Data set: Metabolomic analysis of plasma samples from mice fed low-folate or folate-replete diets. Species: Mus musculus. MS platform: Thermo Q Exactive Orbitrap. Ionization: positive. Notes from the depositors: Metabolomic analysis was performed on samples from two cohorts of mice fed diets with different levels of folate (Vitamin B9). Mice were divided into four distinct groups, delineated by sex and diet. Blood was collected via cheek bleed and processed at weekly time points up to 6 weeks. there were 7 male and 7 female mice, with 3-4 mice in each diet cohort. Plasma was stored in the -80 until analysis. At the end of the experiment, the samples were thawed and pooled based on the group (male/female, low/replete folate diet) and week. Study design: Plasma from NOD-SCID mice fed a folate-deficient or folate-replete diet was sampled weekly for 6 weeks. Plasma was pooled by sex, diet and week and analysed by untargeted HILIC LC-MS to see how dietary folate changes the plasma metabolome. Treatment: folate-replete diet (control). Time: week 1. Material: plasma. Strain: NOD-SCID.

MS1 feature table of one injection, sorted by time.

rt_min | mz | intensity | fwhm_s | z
7.52 | 116.105 | 9.6e5 | 15 | -
7.52 | 157.097 | 6.4e5 | 13 | -
7.52 | 197.129 | 5.0e5 | 47 | -
7.52 | 969.361 | 4.7e5 | 6 | -
7.52 | 116.059 | 3.2e5 | 12 | -
7.52 | 142.086 | 3.1e5 | 21 | -
7.52 | 122.050 | 2.7e5 | 12 | -
7.52 | 958.584 | 2.6e5 | 9 | -
7.52 | 333.172 | 2.4e5 | 19 | -
7.52 | 981.479 | 2.3e5 | 9 | -
7.52 | 231.134 | 2.2e5 | 14 | -
7.52 | 792.660 | 2.1e5 | 9 | -
7.52 | 122.121 | 2.0e5 | 7 | -
7.52 | 203.139 | 1.6e5 | 12 | -
7.52 | 136.022 | 1.5e5 | 26 | -
7.52 | 107.632 | 1.4e5 | 5 | -
7.52 | 84.396 | 1.4e5 | 9 | -
7.52 | 81.248 | 1.4e5 | 12 | -
7.52 | 227.031 | 1.2e5 | 9 | -
7.52 | 224.113 | 1.0e5 | 9 | -
7.54 | 205.003 | 1.8e5 | 12 | -
7.54 | 163.133 | 1.5e5 | 12 | -
7.54 | 200.128 | 1.4e5 | 8 | -
7.56 | 241.154 | 4.1e5 | 22 | -
7.56 | 217.118 | 3.0e5 | 26 | -
7.56 | 498.280 | 3.0e5 | 15 | -
7.56 | 116.098 | 1.3e5 | 8 | -
7.58 | 217.155 | 6.6e5 | 13 | -
7.60 | 159.157 | 1.1e6 | 24 | -
7.60 | 211.105 | 3.8e5 | 13 | -
7.60 | 962.245 | 2.6e5 | 7 | -
7.60 | 126.091 | 2.5e5 | 15 | -
7.60 | 143.082 | 2.4e5 | 12 | -
7.60 | 966.586 | 2.3e5 | 13 | -
7.60 | 84.081 | 1.9e5 | 13 | -
7.62 | 971.362 | 2.8e5 | 9 | -
7.62 | 876.771 | 2.3e5 | 7 | -
7.62 | 958.689 | 1.9e5 | 25 | -
7.62 | 870.558 | 1.9e5 | 9 | -
7.62 | 893.861 | 1.6e5 | 6 | -
7.62 | 227.079 | 1.2e5 | 7 | -
7.64 | 86.951 | 1.6e5 | 7 | -
7.64 | 113.035 | 1.4e5 | 9 | -
7.64 | 453.234 | 1.4e5 | 9 | -
7.65 | 122.081 | 3.5e5 | 14 | -
7.65 | 966.916 | 3.5e5 | 22 | -
7.65 | 182.071 | 3.5e5 | 7 | -
7.65 | 967.136 | 3.1e5 | 12 | -
7.65 | 966.696 | 2.9e5 | 14 | -
7.65 | 963.693 | 2.7e5 | 20 | -
7.65 | 84.396 | 1.8e5 | 9 | -
7.65 | 107.595 | 1.5e5 | 13 | -
7.65 | 168.066 | 1.2e5 | 12 | -
7.67 | 91.054 | 6.7e5 | 13 | -
7.67 | 183.078 | 3.3e5 | 18 | -
7.67 | 927.796 | 3.3e5 | 13 | -
7.67 | 141.066 | 3.0e5 | 19 | -
7.67 | 870.703 | 2.5e5 | 9 | -
7.67 | 960.799 | 2.2e5 | 14 | -
7.67 | 964.028 | 1.9e5 | 19 | -
7.67 | 150.027 | 1.7e5 | 5 | -
7.67 | 258.145 | 1.5e5 | 20 | -
7.67 | 163.133 | 1.5e5 | 6 | -
7.67 | 77.038 | 1.3e5 | 12 | -
7.67 | 205.086 | 1.2e5 | 13 | -
7.69 | 893.432 | 9.1e5 | 13 | -
7.69 | 121.065 | 6.1e5 | 13 | -
7.69 | 968.027 | 4.0e5 | 11 | -
7.69 | 872.326 | 3.6e5 | 11 | -
7.69 | 969.917 | 3.3e5 | 21 | -
7.69 | 129.092 | 3.1e5 | 11 | -
7.69 | 963.580 | 3.1e5 | 11 | -
7.69 | 763.592 | 1.4e5 | 9 | -
7.69 | 862.422 | 1.1e5 | 9 | -
7.69 | 107.830 | 1.1e5 | 17 | -
7.71 | 797.249 | 1.0e6 | 14 | 1
7.71 | 219.134 | 6.5e5 | 12 | -
7.71 | 144.096 | 5.6e5 | 13 | -
7.71 | 173.081 | 5.4e5 | 14 | -
7.71 | 784.132 | 4.9e5 | 8 | -
7.71 | 966.803 | 4.0e5 | 38 | -
7.71 | 223.108 | 3.4e5 | 12 | -
7.71 | 807.275 | 3.0e5 | 15 | -
7.71 | 969.473 | 2.6e5 | 20 | -
7.71 | 289.139 | 2.5e5 | 15 | -
7.71 | 107.620 | 2.1e5 | 20 | -
7.71 | 128.071 | 2.0e5 | 18 | -
7.71 | 155.071 | 1.8e5 | 9 | -
7.71 | 194.113 | 1.7e5 | 6 | -
7.71 | 84.508 | 1.6e5 | 14 | -
7.71 | 89.618 | 1.4e5 | 34 | -
7.71 | 107.842 | 1.4e5 | 8 | -
7.73 | 118.065 | 1.0e6 | 14 | -
7.73 | 226.045 | 8.6e5 | 18 | -
7.73 | 204.063 | 6.6e5 | 13 | -
7.73 | 137.060 | 6.0e5 | 13 | -
7.73 | 871.524 | 5.0e5 | 32 | -
7.73 | 95.049 | 3.4e5 | 15 | -
7.73 | 87.399 | 2.8e5 | 14 | -
7.73 | 107.049 | 2.0e5 | 11 | -
7.73 | 107.607 | 1.6e5 | 19 | -
7.73 | 90.066 | 1.5e5 | 12 | -
7.73 | 990.370 | 1.5e5 | 6 | -
7.73 | 107.657 | 1.3e5 | 13 | -
7.73 | 735.572 | 1.3e5 | 14 | -
7.73 | 87.510 | 1.2e5 | 25 | -
7.73 | 214.085 | 1.1e5 | 11 | -
7.73 | 107.854 | 1.0e5 | 7 | -
7.73 | 107.805 | 9.8e4 | 11 | -
7.75 | 874.028 | 1.1e6 | 6 | -
7.75 | 126.103 | 7.8e5 | 153 | -
7.75 | 895.579 | 3.0e5 | 7 | -
7.75 | 182.016 | 2.9e5 | 13 | -
7.75 | 165.047 | 2.0e5 | 14 | -
7.75 | 437.133 | 1.6e5 | 6 | -
7.75 | 164.071 | 1.5e5 | 8 | -
7.75 | 107.644 | 1.3e5 | 11 | -
7.77 | 783.508 | 6.0e5 | 21 | 2
7.77 | 895.435 | 3.8e5 | 7 | -
7.77 | 893.718 | 3.8e5 | 14 | -
7.77 | 256.081 | 2.5e5 | 13 | -
7.77 | 792.661 | 2.4e5 | 9 | -
7.77 | 171.090 | 2.3e5 | 15 | -
7.77 | 107.595 | 1.8e5 | 17 | -
7.77 | 90.055 | 1.4e5 | 7 | -
7.79 | 871.625 | 7.0e5 | 20 | -
7.79 | 834.415 | 4.3e5 | 6 | -
7.79 | 124.039 | 2.2e5 | 15 | -
7.79 | 101.060 | 1.4e5 | 6 | -
7.79 | 290.269 | 1.3e5 | 16 | -
7.81 | 783.630 | 1.1e6 | 6 | -
7.81 | 875.629 | 7.8e5 | 14 | -
7.81 | 967.027 | 4.1e5 | 15 | -
7.81 | 972.808 | 4.0e5 | 14 | -
7.81 | 212.015 | 2.6e5 | 15 | -
7.83 | 180.069 | 2.8e5 | 14 | -
7.85 | 875.030 | 9.3e5 | 24 | 2
7.85 | 972.256 | 4.8e5 | 20 | -
7.85 | 133.061 | 2.4e5 | 14 | -
7.85 | 874.229 | 2.2e5 | 8 | -
7.85 | 212.112 | 1.4e5 | 8 | -
7.87 | 871.726 | 8.1e5 | 12 | -
7.87 | 871.826 | 7.3e5 | 20 | -
7.87 | 875.828 | 7.1e5 | 12 | -
7.87 | 853.617 | 4.0e5 | 14 | -
7.87 | 107.632 | 2.2e5 | 21 | -
7.89 | 968.139 | 9.3e5 | 28 | -
7.89 | 794.208 | 6.5e5 | 14 | -
7.89 | 162.100 | 6.3e5 | 9 | -
7.89 | 972.368 | 6.1e5 | 12 | -
7.89 | 291.118 | 3.8e5 | 14 | -
7.89 | 115.050 | 3.0e5 | 12 | -
7.89 | 781.753 | 2.1e5 | 12 | -
7.89 | 130.050 | 1.8e5 | 13 | -
7.89 | 84.396 | 1.7e5 | 11 | -
7.91 | 794.116 | 7.2e5 | 8 | -
7.91 | 161.092 | 6.4e5 | 14 | -
7.91 | 874.128 | 6.1e5 | 18 | -
7.91 | 144.066 | 4.1e5 | 15 | -
7.91 | 150.027 | 1.6e5 | 59 | -
7.93 | 871.925 | 9.6e5 | 13 | -
7.93 | 872.224 | 5.1e5 | 15 | -
7.93 | 966.692 | 4.6e5 | 18 | -
7.93 | 794.025 | 4.3e5 | 14 | -
7.93 | 103.039 | 3.4e5 | 6 | -
7.93 | 963.802 | 3.3e5 | 17 | -
7.93 | 963.358 | 3.2e5 | 17 | -
7.93 | 876.550 | 2.7e5 | 15 | -
7.93 | 102.091 | 2.4e5 | 13 | -
7.93 | 868.726 | 1.7e5 | 8 | -
7.93 | 166.086 | 1.3e5 | 18 | -
7.95 | 794.392 | 7.6e5 | 7 | -
7.95 | 872.025 | 7.0e5 | 14 | -
7.95 | 969.364 | 5.2e5 | 8 | -
7.95 | 875.923 | 4.5e5 | 11 | -
7.95 | 445.164 | 4.0e5 | 59 | -
7.95 | 972.698 | 3.8e5 | 22 | -
7.95 | 796.027 | 2.7e5 | 9 | -
7.95 | 251.054 | 2.0e5 | 56 | -
7.95 | 170.089 | 1.9e5 | 8 | -
7.95 | 868.024 | 1.4e5 | 9 | -
7.97 | 872.126 | 5.4e5 | 24 | -
7.97 | 972.588 | 5.1e5 | 12 | -
7.97 | 794.482 | 4.0e5 | 8 | -
7.97 | 795.573 | 3.3e5 | 9 | -
7.97 | 868.926 | 2.7e5 | 14 | -
7.97 | 876.661 | 2.7e5 | 7 | -
7.99 | 972.476 | 4.2e5 | 14 | -
7.99 | 795.755 | 3.7e5 | 5 | -
7.99 | 975.247 | 3.6e5 | 15 | -
7.99 | 362.138 | 3.2e5 | 21 | -
7.99 | 190.118 | 3.1e5 | 11 | -
7.99 | 85.028 | 3.1e5 | 19 | -
7.99 | 140.118 | 2.3e5 | 44 | -
7.99 | 262.129 | 2.2e5 | 11 | -
7.99 | 876.028 | 2.2e5 | 18 | -
8.01 | 783.882 | 7.4e5 | 27 | -
8.01 | 215.139 | 3.9e5 | 32 | -
8.01 | 927.239 | 3.7e5 | 11 | -
8.01 | 218.113 | 3.6e5 | 9 | -
